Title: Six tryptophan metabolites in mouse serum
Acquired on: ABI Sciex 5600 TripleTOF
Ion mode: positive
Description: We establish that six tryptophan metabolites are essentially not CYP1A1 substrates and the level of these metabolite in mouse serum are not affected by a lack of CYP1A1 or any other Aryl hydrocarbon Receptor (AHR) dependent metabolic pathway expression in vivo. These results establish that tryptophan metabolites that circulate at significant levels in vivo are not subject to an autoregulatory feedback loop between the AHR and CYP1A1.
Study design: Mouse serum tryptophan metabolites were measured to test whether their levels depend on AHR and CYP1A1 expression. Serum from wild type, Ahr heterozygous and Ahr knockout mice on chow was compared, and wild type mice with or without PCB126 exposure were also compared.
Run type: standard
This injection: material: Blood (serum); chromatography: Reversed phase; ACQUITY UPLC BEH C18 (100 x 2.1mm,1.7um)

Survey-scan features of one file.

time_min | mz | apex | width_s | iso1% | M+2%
15.33 | 678.4694 | 1.4e3 | 31 | - | -
15.40 | 854.5656 | 1.8e3 | 67 | - | -
15.40 | 842.5696 | 1.6e3 | 45 | - | -
15.44 | 807.0635 | 1.7e3 | 26 | - | -
15.48 | 835.6030 | 5.4e4 | 209 | 32 | -
15.48 | 857.5848 | 8.3e3 | 97 | - | -
15.48 | 822.5962 | 3.8e3 | 14 | - | -
15.48 | 506.3594 | 3.0e3 | 109 | 51 | -
15.48 | 824.5656 | 2.5e3 | 14 | - | -
15.48 | 814.5555 | 2.0e3 | 17 | - | -
15.48 | 846.5347 | 1.7e3 | 26 | - | -
15.48 | 826.5517 | 1.4e3 | 38 | - | -
15.52 | 817.5628 | 2.2e3 | 45 | - | -
15.52 | 786.6545 | 2.0e3 | 69 | - | -
15.52 | 892.5606 | 1.2e3 | 12 | - | -
15.56 | 770.5845 | 4.9e3 | 59 | - | -
15.56 | 743.5629 | 2.6e3 | 36 | - | -
15.56 | 864.5131 | 1.7e3 | 10 | - | -
15.60 | 771.6135 | 1.7e3 | 40 | - | -
15.60 | 808.6527 | 1.3e3 | 29 | - | -
15.68 | 896.5492 | 1.5e3 | 62 | - | -
15.68 | 808.0705 | 1.3e3 | 31 | - | -
15.72 | 827.6105 | 1.6e3 | 14 | - | -
15.72 | 906.5660 | 1.4e3 | 24 | - | -
15.72 | 810.6662 | 1.4e3 | 24 | - | -
15.72 | 793.5572 | 1.3e3 | 24 | - | -
15.76 | 784.0863 | 1.5e3 | 21 | - | -
15.76 | 909.4888 | 1.5e3 | 14 | - | -
15.76 | 892.5194 | 1.3e3 | 24 | - | -
15.80 | 424.3633 | 3.5e3 | 14 | - | -
15.80 | 429.3174 | 3.0e3 | 14 | - | -
15.80 | 797.5913 | 2.2e3 | 38 | - | -
15.80 | 512.4132 | 1.6e3 | 10 | - | -
15.80 | 783.6303 | 1.5e3 | 33 | - | -
15.80 | 876.5943 | 1.4e3 | 21 | - | -
15.84 | 824.5776 | 2.5e3 | 40 | - | -
15.84 | 468.3890 | 2.1e3 | 12 | - | -
15.84 | 790.5698 | 2.1e3 | 62 | - | -
15.84 | 819.0617 | 1.4e3 | 29 | - | -
15.88 | 809.5844 | 5.5e4 | 152 | - | -
15.88 | 798.5986 | 4.1e3 | 45 | - | -
15.88 | 774.5899 | 2.4e3 | 83 | 49 | -
15.88 | 836.5383 | 2.3e3 | 40 | - | -
15.88 | 815.5717 | 1.8e3 | 17 | - | -
15.88 | 825.0463 | 1.8e3 | 36 | - | -
15.88 | 421.7567 | 1.3e3 | 12 | - | -
15.92 | 850.5764 | 4.4e3 | 112 | - | -
15.92 | 776.5745 | 2.8e3 | 128 | 49 | -
15.92 | 385.2936 | 2.4e3 | 14 | - | -
15.92 | 823.5476 | 2.2e3 | 19 | - | -
15.92 | 872.5559 | 2.1e3 | 19 | - | -
15.92 | 888.5144 | 2.0e3 | 10 | - | -
15.92 | 817.5512 | 1.9e3 | 10 | - | -
15.92 | 845.5309 | 1.7e3 | 33 | - | -
15.92 | 380.3379 | 1.5e3 | 14 | - | -
15.92 | 446.2619 | 1.3e3 | 29 | - | -
15.96 | 848.5540 | 3.1e3 | 12 | 56 | -
15.96 | 632.2761 | 2.5e3 | 105 | - | -
15.96 | 743.5770 | 2.4e3 | 36 | - | -
15.96 | 826.5955 | 2.2e3 | 12 | - | -
15.96 | 823.5958 | 1.5e3 | 45 | - | -
16.00 | 432.7505 | 3.9e3 | 45 | - | -
16.00 | 785.6493 | 3.3e3 | 133 | - | -
16.00 | 840.5555 | 3.1e3 | 24 | 50 | -
16.00 | 789.6054 | 2.5e3 | 26 | - | -
16.00 | 756.5450 | 2.1e3 | 14 | - | -
16.00 | 433.7472 | 1.9e3 | 36 | 43 | -
16.00 | 351.2175 | 1.7e3 | 33 | - | -
16.00 | 750.6006 | 1.6e3 | 67 | - | -
16.00 | 798.5250 | 1.5e3 | 19 | - | -
16.00 | 830.0616 | 1.5e3 | 19 | - | -
16.04 | 824.5487 | 3.3e3 | 29 | - | -
16.04 | 803.9880 | 2.9e3 | 21 | - | -
16.04 | 806.0546 | 2.6e3 | 17 | - | -
16.04 | 844.5300 | 2.2e3 | 40 | - | -
16.04 | 809.6509 | 1.7e3 | 38 | 50 | -
16.04 | 871.5558 | 1.6e3 | 12 | - | -
16.04 | 83.9966 | 1.3e3 | 230 | - | -
16.08 | 742.5747 | 3.8e3 | 45 | - | -
16.08 | 767.5697 | 3.5e3 | 33 | - | -
16.08 | 774.5440 | 2.3e3 | 19 | - | -
16.12 | 834.5996 | 1.0e5 | 209 | - | -
16.12 | 744.5892 | 9.5e3 | 138 | - | -
16.12 | 794.5936 | 6.4e3 | 31 | - | -
16.12 | 850.5982 | 2.3e3 | 7 | - | -
16.12 | 838.5586 | 2.2e3 | 33 | - | -
16.12 | 720.5546 | 2.0e3 | 17 | - | -
16.16 | 828.5501 | 5.6e4 | 114 | - | -
16.16 | 423.7674 | 3.2e3 | 119 | - | -
16.16 | 896.5404 | 3.0e3 | 19 | - | -
16.16 | 733.5555 | 2.9e3 | 10 | - | -
16.16 | 829.0566 | 2.7e3 | 31 | - | -
16.16 | 851.5949 | 2.7e3 | 12 | - | -
16.16 | 864.5117 | 2.1e3 | 17 | - | -
16.16 | 387.1630 | 1.8e3 | 55 | - | -
16.16 | 124.0866 | 1.8e3 | 48 | - | -
16.16 | 431.2549 | 1.7e3 | 24 | - | -
16.16 | 807.0031 | 1.6e3 | 19 | - | -
16.16 | 846.5604 | 1.5e3 | 19 | - | -
16.16 | 831.0676 | 1.3e3 | 26 | - | -
16.20 | 834.5319 | 4.8e3 | 57 | - | -
16.20 | 826.0479 | 3.5e3 | 71 | - | -
16.20 | 839.5543 | 2.2e3 | 59 | - | -
16.20 | 743.5387 | 2.0e3 | 14 | - | -
16.20 | 758.1715 | 1.9e3 | 14 | - | -
16.20 | 392.7840 | 1.3e3 | 52 | - | -
16.20 | 815.0350 | 1.2e3 | 19 | - | -
16.24 | 806.0547 | 2.9e3 | 14 | - | -
16.24 | 795.0684 | 2.8e3 | 24 | - | -
16.24 | 412.7725 | 1.8e3 | 33 | - | -
16.24 | 583.3405 | 1.6e3 | 31 | - | -
16.24 | 909.4946 | 1.2e3 | 19 | - | -
16.28 | 745.5929 | 4.8e3 | 124 | - | -
16.28 | 785.6556 | 3.1e3 | 40 | - | -
16.28 | 803.0536 | 2.4e3 | 14 | - | -
16.28 | 415.7780 | 2.3e3 | 26 | 41 | -
16.28 | 824.0390 | 1.9e3 | 19 | - | -
16.28 | 805.5591 | 1.8e3 | 17 | - | -
16.28 | 844.5629 | 1.6e3 | 21 | - | -
16.28 | 432.2798 | 1.4e3 | 12 | - | -
16.32 | 835.0319 | 4.1e3 | 43 | - | -
16.32 | 385.1670 | 3.7e3 | 112 | - | -
16.32 | 795.6095 | 3.6e3 | 33 | - | -
16.32 | 826.5992 | 3.2e3 | 12 | - | -
16.32 | 836.0242 | 3.2e3 | 21 | 74 | -
16.32 | 808.0685 | 3.1e3 | 26 | - | -
16.32 | 826.5526 | 2.5e3 | 33 | - | -
16.32 | 861.6254 | 2.5e3 | 21 | - | -
16.32 | 764.5981 | 2.4e3 | 45 | - | -
16.32 | 834.0327 | 2.2e3 | 33 | - | -
16.32 | 890.5242 | 2.1e3 | 24 | - | -
16.32 | 814.5444 | 1.9e3 | 10 | 101 | -
16.32 | 808.6400 | 1.8e3 | 19 | - | -
16.32 | 896.5210 | 1.8e3 | 31 | - | -
16.32 | 403.7866 | 1.5e3 | 19 | - | -
16.32 | 887.5065 | 1.4e3 | 36 | - | -
16.32 | 184.0726 | 1.3e3 | 19 | - | -
16.36 | 422.7615 | 8.3e3 | 109 | 60 | -
16.36 | 430.7483 | 2.7e3 | 62 | 45 | -
16.36 | 122.0956 | 2.7e3 | 31 | - | -
16.36 | 415.2738 | 2.5e3 | 112 | 37 | -
16.36 | 757.5574 | 1.6e3 | 21 | - | -
16.36 | 813.5476 | 1.6e3 | 29 | - | -
16.36 | 827.5751 | 1.3e3 | 19 | - | -
16.39 | 808.5787 | 1.8e5 | 133 | - | -
16.39 | 817.5579 | 3.4e3 | 50 | 138 | -
16.39 | 411.7723 | 2.4e3 | 38 | - | -
16.39 | 812.0357 | 2.4e3 | 33 | - | -
16.39 | 896.5526 | 1.9e3 | 10 | - | -
16.43 | 837.6098 | 5.0e3 | 147 | 49 | -
16.43 | 767.5793 | 3.4e3 | 19 | - | -
16.43 | 861.6151 | 2.8e3 | 59 | - | -
16.43 | 823.5991 | 2.6e3 | 29 | - | -
16.43 | 791.5599 | 2.6e3 | 24 | - | -
16.43 | 795.5694 | 2.4e3 | 59 | - | -
16.43 | 886.5151 | 1.7e3 | 26 | - | -
16.43 | 784.0804 | 1.4e3 | 29 | - | -
16.43 | 815.5676 | 1.3e3 | 17 | - | -
16.47 | 403.7809 | 2.6e3 | 31 | - | -
16.47 | 844.5267 | 2.3e3 | 21 | - | -
16.47 | 842.5686 | 2.2e3 | 14 | - | -
16.47 | 908.4982 | 2.0e3 | 40 | - | -
16.47 | 868.5327 | 1.8e3 | 38 | - | -
16.47 | 813.6052 | 1.8e3 | 19 | - | -
16.47 | 837.5626 | 1.6e3 | 10 | - | -
16.47 | 392.2275 | 1.3e3 | 62 | - | -
16.51 | 829.5534 | 3.4e4 | 102 | - | -
16.51 | 804.0160 | 6.8e3 | 36 | 63 | 18
16.51 | 432.7470 | 4.4e3 | 88 | - | -
16.51 | 802.5482 | 2.3e3 | 26 | - | -
16.51 | 816.5839 | 2.3e3 | 21 | - | -
16.51 | 874.5632 | 2.2e3 | 19 | - | -
16.51 | 732.4783 | 2.1e3 | 14 | - | -
16.51 | 819.0595 | 1.8e3 | 29 | - | -
16.51 | 828.0541 | 1.5e3 | 17 | - | -
16.51 | 341.1776 | 1.3e3 | 24 | - | -
16.51 | 580.3615 | 1.3e3 | 29 | - | -
16.51 | 591.3880 | 1.2e3 | 36 | - | -
16.55 | 803.9819 | 3.3e3 | 19 | - | -
16.55 | 836.0373 | 2.7e3 | 50 | - | -
16.55 | 812.0428 | 2.6e3 | 74 | - | -
16.55 | 774.5525 | 2.3e3 | 19 | - | -
16.55 | 415.7736 | 2.0e3 | 31 | - | -
16.55 | 840.0646 | 1.4e3 | 10 | - | -
16.59 | 806.5685 | 8.2e5 | 97 | - | -
16.59 | 832.5818 | 1.4e4 | 219 | - | -
16.59 | 829.0493 | 2.6e3 | 17 | - | -
16.59 | 800.5923 | 2.6e3 | 7 | - | -
16.59 | 424.2664 | 1.8e3 | 26 | - | -
16.59 | 845.5296 | 1.7e3 | 12 | - | -
16.63 | 807.5717 | 8.1e5 | 59 | - | -
16.63 | 478.3286 | 1.3e4 | 226 | - | -
16.63 | 733.5517 | 5.4e3 | 21 | - | -
16.63 | 797.5899 | 4.0e3 | 17 | - | -
16.63 | 826.0405 | 3.9e3 | 17 | - | -
16.63 | 860.6180 | 3.1e3 | 19 | - | -
16.63 | 854.5625 | 3.0e3 | 10 | - | -
16.63 | 896.5381 | 2.9e3 | 14 | - | -
16.63 | 771.6003 | 2.9e3 | 38 | - | -
16.63 | 806.0622 | 2.7e3 | 14 | - | -
16.63 | 433.2481 | 2.5e3 | 62 | - | -
16.63 | 801.0386 | 1.5e3 | 19 | - | -
16.67 | 431.7482 | 5.3e3 | 114 | 75 | -
16.67 | 758.1776 | 3.8e3 | 12 | - | -
16.67 | 804.9962 | 3.1e3 | 29 | - | -
16.67 | 846.5338 | 2.6e3 | 14 | 70 | -
16.67 | 806.0725 | 2.0e3 | 14 | - | -
16.67 | 339.1798 | 2.0e3 | 14 | - | -
16.67 | 743.5495 | 1.8e3 | 17 | - | -
16.67 | 777.5713 | 1.6e3 | 19 | - | -
16.67 | 803.0415 | 1.3e3 | 31 | - | -
16.71 | 835.5324 | 5.2e3 | 33 | 53 | 28
16.71 | 774.5832 | 5.0e3 | 33 | - | -
16.71 | 822.5632 | 4.1e3 | 40 | - | -
16.71 | 766.5413 | 3.6e3 | 14 | - | -
16.71 | 414.7726 | 3.4e3 | 109 | - | -
16.71 | 760.6489 | 3.2e3 | 29 | - | -
16.71 | 756.5540 | 3.0e3 | 26 | - | -
16.71 | 800.5764 | 3.0e3 | 29 | - | -
16.71 | 813.0368 | 2.4e3 | 38 | 67 | -
16.71 | 759.6351 | 2.1e3 | 40 | - | -
16.71 | 387.1620 | 2.0e3 | 50 | - | -
16.71 | 826.5960 | 1.9e3 | 14 | - | -
16.71 | 929.4746 | 1.8e3 | 17 | - | -
16.71 | 829.0569 | 1.7e3 | 19 | - | -
16.71 | 421.7570 | 1.5e3 | 138 | - | -
16.71 | 386.1698 | 1.3e3 | 64 | - | -
16.71 | 724.5331 | 1.3e3 | 17 | - | -
16.71 | 404.7838 | 1.3e3 | 43 | - | -
16.75 | 822.5958 | 5.0e3 | 12 | - | -
16.75 | 802.5860 | 3.5e3 | 29 | 53 | -
16.75 | 811.5369 | 2.5e3 | 55 | - | -
16.75 | 363.1834 | 1.5e3 | 57 | - | -
16.75 | 433.7498 | 1.3e3 | 19 | - | -
16.75 | 480.3349 | 1.3e3 | 26 | - | -
16.79 | 768.5887 | 1.2e4 | 135 | - | -
16.79 | 807.0548 | 2.1e3 | 21 | - | -
16.79 | 776.5929 | 1.8e3 | 17 | - | -
16.79 | 850.5595 | 1.3e3 | 10 | - | -
16.83 | 770.5701 | 3.9e3 | 14 | 72 | -
16.83 | 825.5380 | 3.9e3 | 31 | - | -
16.83 | 812.5392 | 3.8e3 | 21 | - | -
16.83 | 844.5403 | 2.5e3 | 57 | - | -
16.83 | 823.5299 | 2.4e3 | 21 | 83 | -
16.83 | 861.6177 | 2.0e3 | 14 | - | -
16.83 | 431.2496 | 1.5e3 | 31 | - | -
16.83 | 882.4796 | 1.5e3 | 14 | - | -
16.83 | 846.5892 | 1.3e3 | 17 | - | -
16.87 | 742.5618 | 4.5e3 | 12 | - | -
16.87 | 745.5830 | 3.4e3 | 17 | - | -
16.87 | 783.6340 | 3.1e3 | 14 | - | -
16.87 | 814.5545 | 3.0e3 | 12 | - | -
16.87 | 835.0253 | 3.0e3 | 26 | - | -
16.87 | 825.5471 | 2.7e3 | 38 | - | -
16.87 | 791.5687 | 2.6e3 | 12 | - | -
16.87 | 804.5552 | 1.7e3 | 14 | - | -
16.87 | 676.4248 | 1.7e3 | 31 | - | -
16.87 | 846.6171 | 1.4e3 | 21 | - | -
16.87 | 716.4439 | 1.4e3 | 19 | - | -
16.87 | 775.5497 | 1.2e3 | 10 | - | -
16.91 | 815.5531 | 2.7e3 | 48 | 54 | -
16.91 | 780.5456 | 2.3e3 | 29 | - | -
16.91 | 813.0526 | 2.0e3 | 19 | - | -
16.91 | 801.5803 | 1.9e3 | 40 | - | -
16.91 | 835.0347 | 1.9e3 | 43 | - | -
16.91 | 798.5358 | 1.8e3 | 19 | - | -
16.95 | 833.5864 | 8.7e3 | 202 | - | -
16.95 | 824.5501 | 3.2e3 | 14 | 50 | -
16.95 | 823.5441 | 3.1e3 | 31 | - | -
16.95 | 848.5528 | 2.5e3 | 7 | - | -
16.95 | 439.3843 | 1.9e3 | 21 | - | -
16.95 | 487.3594 | 1.9e3 | 26 | - | -
16.95 | 444.3366 | 1.5e3 | 19 | - | -
16.95 | 782.1089 | 1.3e3 | 29 | - | -
16.95 | 864.5174 | 1.2e3 | 21 | - | -
16.99 | 803.9997 | 4.1e3 | 26 | - | -
16.99 | 399.3080 | 3.3e3 | 26 | 29 | -
16.99 | 858.5895 | 3.0e3 | 31 | - | -
16.99 | 841.5785 | 1.8e3 | 21 | - | -
16.99 | 742.5347 | 1.5e3 | 38 | - | -
16.99 | 888.5049 | 1.3e3 | 21 | 86 | -
17.03 | 822.5916 | 5.1e3 | 40 | - | -
17.03 | 799.6013 | 3.1e3 | 29 | - | -
17.03 | 800.5849 | 2.8e3 | 24 | - | -
17.03 | 526.4308 | 2.2e3 | 19 | - | -
17.03 | 826.5477 | 2.1e3 | 33 | - | -
17.03 | 483.4096 | 2.0e3 | 17 | - | -
17.03 | 861.6220 | 2.0e3 | 43 | - | -
17.03 | 814.0407 | 1.6e3 | 21 | - | -
17.03 | 809.0675 | 1.5e3 | 17 | - | -
17.03 | 824.5757 | 1.5e3 | 59 | - | -
17.03 | 875.5310 | 1.2e3 | 21 | - | -
17.07 | 479.3322 | 5.6e3 | 121 | - | -
17.07 | 774.5890 | 5.1e3 | 109 | - | -
17.07 | 482.4039 | 3.8e3 | 21 | - | -
17.07 | 824.5283 | 1.7e3 | 24 | - | -
17.07 | 892.5501 | 1.6e3 | 17 | - | -
17.07 | 838.5589 | 1.4e3 | 10 | - | -
17.11 | 769.5922 | 6.1e3 | 119 | 77 | -
17.11 | 438.3780 | 5.6e3 | 21 | - | -
17.11 | 793.5894 | 5.5e3 | 109 | - | -
17.11 | 813.0406 | 2.3e3 | 24 | 95 | -
17.11 | 855.5712 | 1.8e3 | 21 | - | -
17.11 | 757.5606 | 1.7e3 | 38 | - | -
17.11 | 806.0579 | 1.7e3 | 67 | - | -
17.11 | 906.5668 | 1.5e3 | 29 | - | -
17.11 | 377.3248 | 1.4e3 | 21 | - | -
17.11 | 777.5864 | 1.3e3 | 26 | - | -
17.15 | 794.6011 | 1.0e4 | 97 | - | -
17.15 | 443.3345 | 5.8e3 | 21 | - | -
17.15 | 807.0659 | 2.7e3 | 74 | - | -
17.15 | 795.5688 | 2.6e3 | 21 | - | -
17.15 | 782.0848 | 2.2e3 | 48 | - | -
17.15 | 845.5371 | 2.1e3 | 38 | - | -
17.15 | 421.3558 | 1.3e3 | 21 | - | -
17.19 | 767.5425 | 3.1e3 | 59 | - | -
17.19 | 816.5797 | 2.0e3 | 31 | - | -
17.19 | 876.5893 | 1.7e3 | 38 | - | -
17.19 | 632.2769 | 1.5e3 | 40 | - | -
17.23 | 787.5997 | 2.1e4 | 321 | - | -
17.23 | 790.5604 | 3.3e3 | 29 | - | -
17.23 | 256.2631 | 3.1e3 | 10 | - | -
17.23 | 851.5709 | 2.0e3 | 17 | - | -
17.23 | 908.5013 | 1.9e3 | 14 | - | -
17.23 | 743.5793 | 1.5e3 | 74 | - | -
17.23 | 807.6414 | 1.5e3 | 26 | - | -
17.23 | 815.0509 | 1.5e3 | 31 | 47 | -
17.27 | 800.5772 | 3.3e3 | 24 | - | -
17.27 | 854.5614 | 2.4e3 | 10 | - | -
17.27 | 789.5536 | 1.9e3 | 31 | - | -
17.31 | 736.5738 | 4.2e3 | 116 | - | -
17.31 | 896.5431 | 2.4e3 | 24 | - | -
17.31 | 874.5531 | 1.8e3 | 14 | - | -
17.31 | 844.5260 | 1.8e3 | 52 | - | -
17.31 | 784.0806 | 1.6e3 | 31 | - | -
17.31 | 882.4953 | 1.6e3 | 26 | - | -
17.31 | 422.2591 | 1.4e3 | 45 | - | -
17.31 | 906.4886 | 1.4e3 | 48 | - | -
17.35 | 792.5854 | 9.3e3 | 159 | - | -
17.35 | 928.4767 | 1.5e3 | 36 | - | -
17.35 | 796.0777 | 1.4e3 | 33 | 67 | -
17.35 | 825.0386 | 1.3e3 | 14 | - | -
17.38 | 784.5837 | 2.5e5 | 188 | - | -
17.38 | 786.5945 | 5.6e4 | 335 | - | -
17.38 | 803.9920 | 2.2e3 | 21 | - | -
17.38 | 804.5647 | 1.9e3 | 12 | - | -
17.38 | 789.6099 | 1.8e3 | 40 | - | -
17.38 | 907.4954 | 1.7e3 | 24 | - | -
17.38 | 400.7721 | 1.4e3 | 19 | - | -
17.38 | 840.5236 | 1.4e3 | 31 | - | -
17.38 | 790.0492 | 1.4e3 | 33 | - | -
17.38 | 407.7517 | 1.3e3 | 48 | - | -
17.42 | 813.5434 | 2.1e3 | 21 | - | -
17.42 | 842.5630 | 1.6e3 | 12 | - | -
17.42 | 507.3614 | 1.3e3 | 33 | - | -
17.50 | 801.5716 | 2.5e3 | 21 | - | -
17.50 | 802.5941 | 2.1e3 | 71 | - | -
17.50 | 886.5133 | 1.7e3 | 52 | - | -
17.50 | 795.0641 | 1.6e3 | 52 | - | -
17.50 | 404.2829 | 1.4e3 | 38 | - | -
17.50 | 820.0581 | 1.3e3 | 21 | - | -
17.54 | 807.0565 | 2.4e3 | 17 | - | -
17.54 | 825.5586 | 1.3e3 | 36 | - | -
17.58 | 794.5652 | 3.7e3 | 31 | - | -
17.58 | 777.5694 | 2.0e3 | 24 | - | -
17.58 | 788.5412 | 1.9e3 | 24 | 67 | -
17.58 | 822.5499 | 1.5e3 | 17 | - | -
17.58 | 413.2759 | 1.5e3 | 21 | - | -
17.58 | 840.5766 | 1.4e3 | 17 | - | -
17.62 | 820.5868 | 1.1e4 | 171 | - | -
17.62 | 829.0510 | 1.4e3 | 29 | - | -
17.62 | 854.5702 | 1.3e3 | 21 | - | -
17.66 | 734.5670 | 3.1e4 | 159 | - | -
17.66 | 766.5345 | 6.0e3 | 114 | - | -
17.66 | 850.5492 | 2.3e3 | 36 | - | -
17.66 | 816.5720 | 2.1e3 | 31 | - | -
17.66 | 392.2836 | 1.8e3 | 19 | - | -
17.66 | 815.5704 | 1.8e3 | 19 | - | -
17.70 | 770.5674 | 3.2e3 | 14 | - | -
17.70 | 789.5997 | 1.6e3 | 14 | - | -
17.74 | 821.5881 | 5.6e3 | 143 | - | -
17.74 | 803.5565 | 1.8e3 | 21 | - | -
17.78 | 763.5932 | 1.1e4 | 154 | - | -
17.78 | 826.5935 | 2.2e3 | 62 | - | -
17.78 | 506.3594 | 2.0e3 | 36 | - | -
17.78 | 771.6077 | 1.8e3 | 10 | - | -
17.78 | 789.0501 | 1.4e3 | 14 | - | -
17.78 | 337.1683 | 1.3e3 | 64 | - | -
17.78 | 882.4822 | 1.3e3 | 17 | - | -
17.78 | 737.5799 | 1.3e3 | 48 | - | -
17.82 | 732.5522 | 3.0e4 | 95 | - | -
17.82 | 772.5837 | 2.3e4 | 197 | - | -
17.82 | 735.5707 | 1.5e4 | 152 | - | -
17.82 | 801.5447 | 1.8e3 | 45 | - | -
17.82 | 814.0487 | 1.4e3 | 14 | 160 | -
17.82 | 624.5114 | 1.3e3 | 24 | - | -
17.82 | 862.5119 | 1.3e3 | 29 | - | -
17.86 | 802.5840 | 2.8e3 | 12 | - | -
17.86 | 852.6090 | 2.0e3 | 40 | - | -
17.86 | 823.5584 | 1.7e3 | 26 | - | -
